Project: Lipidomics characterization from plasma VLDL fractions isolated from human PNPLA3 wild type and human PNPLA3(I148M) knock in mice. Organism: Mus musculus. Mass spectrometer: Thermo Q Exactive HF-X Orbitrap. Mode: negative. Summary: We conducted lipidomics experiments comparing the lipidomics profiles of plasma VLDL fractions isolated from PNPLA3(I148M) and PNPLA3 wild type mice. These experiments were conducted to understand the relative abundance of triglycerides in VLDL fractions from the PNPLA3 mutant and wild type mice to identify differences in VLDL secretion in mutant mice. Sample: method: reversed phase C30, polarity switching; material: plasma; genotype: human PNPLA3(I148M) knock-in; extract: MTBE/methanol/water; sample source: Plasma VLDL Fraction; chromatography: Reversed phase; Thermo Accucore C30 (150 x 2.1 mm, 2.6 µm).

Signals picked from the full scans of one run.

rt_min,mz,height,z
12.37,488.862,8.6e4,-
12.37,523.914,5.4e4,-
12.38,534.930,1.4e5,-
12.38,876.525,1.2e5,-
12.38,238.008,1.1e5,-
12.38,294.179,8.6e4,-
12.38,448.997,7.4e4,-
12.38,543.027,6.5e4,-
12.38,573.825,5.8e4,-
12.38,616.869,5.7e4,-
12.39,248.730,1.3e5,-
12.39,455.152,1.2e5,-
12.39,262.989,1.2e5,-
12.39,239.067,8.0e4,-
12.41,814.602,1.2e5,-
12.41,237.076,1.0e5,-
12.42,242.176,1.1e5,-
12.44,292.090,5.9e4,-
12.45,224.932,1.2e5,-
12.45,838.949,8.9e4,-
12.47,249.120,9.3e4,-
12.48,299.919,1.1e5,-
12.48,314.909,6.9e4,-
12.48,212.882,5.6e4,-
12.50,314.109,5.2e4,-
12.51,384.948,7.8e4,-
12.53,249.964,1.1e5,-
12.54,245.989,7.1e4,-
12.54,466.945,5.2e4,-
12.56,304.914,7.3e4,-
12.56,397.369,6.1e4,-
12.57,826.517,7.8e4,-
12.59,894.550,1.6e5,1
12.59,362.942,7.4e4,-
12.59,582.883,7.0e4,-
12.59,301.527,6.1e4,-
12.59,456.898,5.3e4,-
12.60,403.093,8.3e4,-
12.60,590.898,7.8e4,-
12.60,414.985,6.1e4,-
12.62,638.814,4.9e4,-
12.63,249.964,1.1e5,-
12.65,212.988,6.1e4,-
12.65,249.219,5.8e4,-
12.66,372.127,7.3e4,-
12.66,232.932,6.1e4,-
12.68,649.554,1.2e5,-
12.69,325.184,6.9e4,-
12.69,576.883,6.3e4,-
12.69,793.631,5.0e4,-
12.71,642.808,9.3e4,-
12.71,285.909,6.4e4,-
12.72,384.949,7.5e4,-
12.72,840.946,6.8e4,-
12.75,770.962,6.2e4,-
12.76,411.385,8.6e4,-
12.76,202.918,6.0e4,-
12.78,312.911,1.9e5,-
12.78,562.874,1.8e5,-
12.78,658.820,7.1e4,-
12.79,233.931,2.1e5,-
12.79,207.931,1.9e5,-
12.79,350.868,1.6e5,-
12.79,287.069,1.1e5,-
12.81,249.964,1.5e5,-
12.81,550.945,9.6e4,-
12.81,455.152,7.7e4,-
12.81,230.041,7.5e4,-
12.81,602.854,7.2e4,-
12.81,219.098,6.9e4,-
12.81,342.053,6.3e4,-
12.82,330.112,1.6e5,-
12.82,249.214,1.0e5,-
12.82,248.826,9.7e4,-
12.82,938.538,9.4e4,-
12.82,466.945,9.3e4,-
12.82,483.443,8.8e4,-
12.82,290.119,6.9e4,-
12.82,200.641,6.5e4,-
12.82,522.911,5.4e4,-
12.84,243.060,1.0e5,-
12.84,358.087,7.3e4,-
12.84,372.127,7.2e4,-
12.84,413.091,6.6e4,-
12.85,249.116,9.8e4,-
12.85,287.098,9.3e4,-
12.85,586.838,7.3e4,-
12.85,278.111,6.8e4,-
12.85,500.907,6.6e4,-
12.85,229.108,5.6e4,-
12.87,200.919,6.8e4,-
12.87,216.118,5.0e4,-
12.90,610.843,9.1e4,-
12.90,386.130,7.8e4,-
12.90,232.932,7.4e4,-
12.90,514.921,6.7e4,-
12.90,456.898,5.9e4,-
12.91,738.509,9.3e4,-
12.91,285.909,5.5e4,-
12.92,237.076,7.1e4,-
12.92,239.903,5.7e4,-
12.95,250.160,1.2e5,-
12.95,294.954,9.8e4,-
12.95,353.955,6.4e4,-
12.97,582.882,6.4e4,-
12.98,325.185,7.6e4,-
12.98,764.524,7.2e4,-
13.00,212.965,5.7e4,-
13.01,231.049,8.9e4,-
13.01,384.948,6.8e4,-
13.01,616.870,6.5e4,-
13.01,292.090,6.0e4,-
13.04,257.939,1.5e5,-
13.04,224.931,1.3e5,-
13.04,278.111,7.4e4,-
13.04,415.925,5.3e4,-
13.07,200.919,8.0e4,-
13.09,339.905,1.3e5,-
13.09,483.443,8.2e4,-
13.09,235.919,7.2e4,-
13.09,840.947,6.0e4,-
13.10,249.214,8.2e4,-
13.10,467.447,8.0e4,-
13.10,219.098,6.5e4,-
13.12,212.988,5.9e4,-
13.13,317.097,1.4e5,-
13.13,224.935,1.3e5,-
13.13,714.509,1.1e5,-
13.13,300.081,1.0e5,-
13.13,756.945,7.9e4,-
13.14,574.885,1.9e5,-
13.14,267.068,1.7e5,-
13.14,212.979,1.7e5,-
13.14,249.964,1.6e5,-
13.14,652.829,1.1e5,-
13.14,507.208,1.1e5,-
13.14,413.091,9.9e4,-
13.14,287.069,9.6e4,-
13.14,634.881,7.0e4,-
13.16,622.862,2.1e5,-
13.16,880.618,1.9e5,-
13.16,369.103,1.6e5,-
13.16,367.135,1.5e5,-
13.16,552.943,1.2e5,-
13.16,656.823,1.2e5,-
13.16,287.098,1.1e5,-
13.16,455.411,9.5e4,-
13.16,460.892,7.5e4,-
13.16,357.228,6.6e4,-
13.17,554.874,1.8e5,-
13.17,536.929,1.7e5,-
13.17,536.864,1.6e5,-
13.17,443.151,1.3e5,-
13.17,355.087,1.3e5,-
13.17,514.922,9.8e4,-
13.17,690.955,9.3e4,-
13.17,640.811,9.2e4,-
13.17,494.853,8.9e4,-
13.17,948.604,8.8e4,-
13.17,490.859,8.5e4,-
13.17,556.871,7.3e4,-
13.17,794.634,6.8e4,-
13.19,618.868,2.1e5,-
13.19,500.906,1.3e5,-
13.19,576.882,1.0e5,-
13.19,772.958,9.2e4,-
13.19,315.082,8.9e4,-
13.19,636.877,7.2e4,-
13.19,527.467,6.5e4,-
13.19,454.901,4.8e4,-
13.19,507.900,4.8e4,-
13.20,538.861,2.0e5,-
13.20,844.949,1.1e5,-
13.20,995.550,1.1e5,-
13.20,456.898,1.0e5,-
13.20,540.924,9.7e4,-
13.20,470.913,7.8e4,-
13.20,472.911,7.5e4,-
13.20,301.115,7.4e4,-
13.20,777.636,7.3e4,-
13.20,245.989,6.8e4,-
13.20,208.049,5.7e4,-
13.22,813.599,2.1e5,1
13.22,550.880,1.9e5,-
13.22,482.958,1.7e5,-
13.22,1001.568,1.4e5,1
13.22,770.961,1.4e5,-
13.22,927.563,1.3e5,1
13.22,386.130,1.1e5,-
13.22,542.855,1.1e5,-
13.22,466.945,1.1e5,-
13.22,864.586,1.1e5,-
13.22,548.883,9.1e4,-
13.22,248.932,9.1e4,-
13.22,209.154,7.8e4,-
13.22,481.463,7.5e4,-
13.22,566.892,6.7e4,-
13.22,230.097,5.7e4,-
13.23,244.114,1.9e5,-
13.23,654.826,1.7e5,-
13.23,787.577,1.7e5,1
13.23,793.631,1.6e5,-
13.23,538.927,1.5e5,-
13.23,540.858,1.4e5,-
13.23,688.958,1.4e5,-
13.23,253.145,1.3e5,-
13.23,357.153,1.1e5,-
13.23,582.909,1.0e5,-
13.23,492.856,1.0e5,-
13.23,458.895,9.9e4,-
13.23,506.873,9.4e4,-
13.23,1069.554,9.4e4,-
13.23,508.894,8.7e4,-
13.23,411.385,8.6e4,-
13.23,329.158,7.5e4,-
13.23,522.910,7.5e4,-
13.23,588.836,7.3e4,-
13.23,399.150,6.7e4,-
13.23,534.867,5.3e4,-
13.25,455.152,1.2e5,-
13.25,344.091,1.0e5,-
13.25,586.838,7.7e4,-
13.25,356.979,6.7e4,-
13.25,571.894,5.7e4,-
13.26,427.157,9.0e4,-
13.26,795.593,7.3e4,-
13.26,504.878,5.9e4,-
13.27,608.846,2.1e5,-
13.27,372.114,2.0e5,-
13.27,303.914,1.3e5,-
13.27,290.119,1.3e5,-
13.27,414.125,1.3e5,-
13.27,299.919,1.1e5,-
13.27,225.897,1.1e5,-
13.27,352.854,1.0e5,-
13.27,341.108,8.7e4,-
13.27,616.871,8.5e4,-
13.27,554.940,7.1e4,-
13.27,239.903,5.5e4,-
13.29,359.108,2.0e5,-
13.29,731.623,8.8e4,-
13.29,358.087,7.8e4,-
13.29,218.078,6.8e4,-
13.29,574.818,5.0e4,-
13.30,457.167,1.1e5,-
13.30,624.859,1.1e5,-
13.30,758.943,7.0e4,-
13.30,485.162,6.5e4,-
13.30,585.910,6.4e4,-
13.30,471.943,6.0e4,-
13.30,229.938,5.5e4,-
13.32,248.937,1.3e5,-
13.32,248.730,1.3e5,-
13.32,550.945,1.2e5,-
13.32,746.515,1.0e5,-
13.32,385.135,7.4e4,-
13.32,231.110,7.0e4,-
13.32,244.107,6.8e4,-
13.33,658.820,8.5e4,-
13.33,216.118,5.9e4,-
13.35,280.090,8.8e4,-
13.36,249.964,1.5e5,-
13.36,602.854,8.7e4,-
13.36,403.093,8.1e4,-
13.36,621.868,6.3e4,-
13.36,556.871,5.1e4,-
13.38,372.127,7.9e4,-
13.38,212.965,6.3e4,-
13.38,278.111,6.1e4,-
13.39,247.795,8.2e4,-
13.41,227.028,6.7e4,-
13.41,666.846,5.3e4,-
13.41,762.603,5.2e4,-
13.42,352.854,1.4e5,-
13.42,590.898,5.7e4,-
13.44,350.868,1.5e5,-
13.44,231.048,7.2e4,-
13.45,325.184,6.7e4,-
13.50,314.909,7.2e4,-
13.51,249.964,1.4e5,-
13.51,346.997,7.6e4,-
13.53,777.541,9.6e4,-
13.53,278.111,8.4e4,-
13.53,311.169,6.7e4,-
13.53,209.154,5.6e4,-
13.54,224.930,1.1e5,-
13.54,708.547,9.6e4,-
13.54,238.008,9.3e4,-
13.54,294.954,8.6e4,-
13.54,304.914,7.3e4,-
13.56,770.961,6.4e4,-
13.56,219.098,6.2e4,-
13.57,403.093,9.8e4,-
13.59,249.009,1.9e5,-
13.59,225.897,1.7e5,-
13.59,232.932,1.5e5,-
13.59,303.914,1.3e5,-
13.59,362.876,1.2e5,-
13.59,239.903,8.0e4,-
13.59,285.909,7.9e4,-
13.59,247.983,7.4e4,-
13.59,602.855,6.9e4,-
13.62,235.919,6.8e4,-
13.63,540.858,7.4e4,-
13.63,259.936,6.6e4,-
13.63,467.948,6.1e4,-
13.63,762.602,5.6e4,-
13.64,688.958,8.7e4,-
13.64,756.946,8.3e4,-
13.64,701.586,7.0e4,-
13.64,301.115,6.1e4,-
13.66,642.807,6.6e4,-
13.67,471.944,6.0e4,-
13.67,218.078,5.9e4,-
13.70,262.990,8.7e4,-
13.70,393.944,6.7e4,-
13.73,652.829,9.5e4,-
13.73,481.463,7.8e4,-
13.73,227.028,7.2e4,-
13.75,224.934,1.4e5,-
13.75,280.090,1.2e5,-
13.75,249.118,1.0e5,-
13.75,702.509,7.5e4,-
13.75,300.082,6.2e4,-
13.75,456.899,5.3e4,-
13.75,288.936,4.8e4,-
13.76,249.964,1.3e5,-
13.76,816.577,8.2e4,-
13.79,757.648,1.6e5,-
13.79,362.941,6.6e4,-
13.85,231.048,6.6e4,-
13.85,802.562,6.0e4,-
13.85,500.907,6.0e4,-
13.87,350.868,1.8e5,-
13.87,735.583,9.4e4,-
13.87,498.785,8.6e4,-
13.87,758.650,8.4e4,-
13.88,814.601,7.7e4,-
13.88,399.960,6.1e4,-
13.88,514.921,5.8e4,-
13.90,203.060,6.6e4,-
13.91,250.161,9.1e4,-
13.92,411.385,8.7e4,-
13.92,371.901,7.4e4,-
13.94,249.214,8.9e4,-
13.94,701.585,7.8e4,-
13.94,209.154,6.9e4,-
13.95,208.072,9.9e4,-
13.95,288.936,6.6e4,-
13.97,299.919,9.8e4,-
13.97,415.925,8.2e4,-
13.97,311.169,8.2e4,-
13.97,582.882,6.4e4,-
13.98,248.730,1.3e5,-
13.98,248.831,1.0e5,-
13.98,235.919,7.4e4,-
13.98,219.098,7.0e4,-
14.00,249.964,1.1e5,-
14.00,357.115,9.1e4,-
14.01,778.562,2.1e5,1
14.01,337.906,1.9e5,-
14.01,248.827,8.7e4,-
14.01,689.584,7.7e4,-
14.01,483.443,7.6e4,-
14.01,731.624,6.9e4,-
14.03,652.829,9.4e4,-
14.03,840.946,7.2e4,-
14.03,482.957,6.6e4,-
14.04,775.598,5.8e4,-
14.07,248.937,1.5e5,-
14.07,249.118,9.5e4,-
14.07,228.905,7.7e4,-
14.07,357.153,7.1e4,-
14.07,616.870,6.6e4,-
14.09,224.930,1.2e5,-
14.09,458.895,8.4e4,-
14.09,346.997,5.5e4,-
14.10,666.511,6.9e4,-
14.12,540.858,8.5e4,-
14.12,212.965,7.6e4,-
14.12,253.145,7.6e4,-
14.12,304.914,7.4e4,-
14.13,243.060,1.1e5,-
14.13,285.909,8.5e4,-
14.13,799.611,6.9e4,-
14.14,872.565,1.1e5,-
14.14,235.919,8.1e4,-
14.14,325.184,7.0e4,-
14.14,216.118,5.3e4,-
14.16,427.156,6.1e4,-
14.16,344.091,5.6e4,-
14.17,735.583,7.5e4,1
14.19,250.160,9.8e4,-
14.19,507.207,8.9e4,-
14.19,552.943,7.2e4,-
14.19,807.586,6.3e4,-
14.19,301.525,5.7e4,-
14.22,831.596,5.9e4,-
14.23,372.127,8.4e4,-
14.23,386.130,7.0e4,-
